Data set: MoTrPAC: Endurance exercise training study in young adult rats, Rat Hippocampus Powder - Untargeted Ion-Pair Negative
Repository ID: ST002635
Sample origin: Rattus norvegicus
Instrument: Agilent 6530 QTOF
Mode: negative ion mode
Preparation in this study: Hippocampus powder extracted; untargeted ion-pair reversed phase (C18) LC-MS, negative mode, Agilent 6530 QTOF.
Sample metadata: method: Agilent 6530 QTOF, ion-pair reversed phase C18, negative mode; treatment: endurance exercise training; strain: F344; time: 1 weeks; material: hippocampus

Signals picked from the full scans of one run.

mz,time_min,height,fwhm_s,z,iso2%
861.085,6.58,1.0e3,7,-,-
563.017,6.58,9.3e2,6,-,-
699.027,6.58,9.2e2,6,-,-
771.052,6.58,9.0e2,11,-,-
549.063,6.60,4.1e3,8,-,-
541.035,6.60,3.7e3,8,1,-
89.025,6.60,3.5e3,14,-,-
823.044,6.60,2.0e3,8,-,-
660.992,6.60,1.6e3,6,-,-
96.970,6.60,1.6e3,7,-,-
547.055,6.60,1.5e3,6,-,-
758.968,6.60,1.5e3,7,-,-
601.057,6.60,1.3e3,9,-,-
571.043,6.60,1.2e3,6,-,-
829.064,6.60,1.1e3,5,-,-
130.944,6.60,1.0e3,11,-,-
853.058,6.60,9.8e2,6,-,-
900.909,6.60,8.8e2,6,-,-
358.948,6.62,3.2e3,8,-,-
289.033,6.62,1.0e3,7,-,-
691.003,6.62,1.0e3,6,-,-
543.097,6.62,9.7e2,6,-,-
505.030,6.62,9.4e2,5,-,-
116.929,6.63,1.8e3,6,-,-
780.950,6.63,1.5e3,7,-,-
499.014,6.63,1.1e3,10,-,-
958.972,6.65,1.3e3,8,-,-
550.996,6.67,1.5e3,8,-,-
833.006,6.67,1.0e3,5,-,-
453.018,6.68,3.2e3,6,-,-
713.047,6.68,3.0e3,5,-,-
491.054,6.68,2.5e3,4,-,-
929.023,6.68,1.1e3,5,-,-
901.028,6.68,9.6e2,9,-,-
401.026,6.68,8.9e2,4,-,-
647.014,6.70,2.8e3,6,-,-
1079.053,6.70,2.1e3,6,-,-
841.010,6.70,1.7e3,8,-,-
834.995,6.70,1.4e3,8,-,-
885.061,6.70,1.4e3,6,-,-
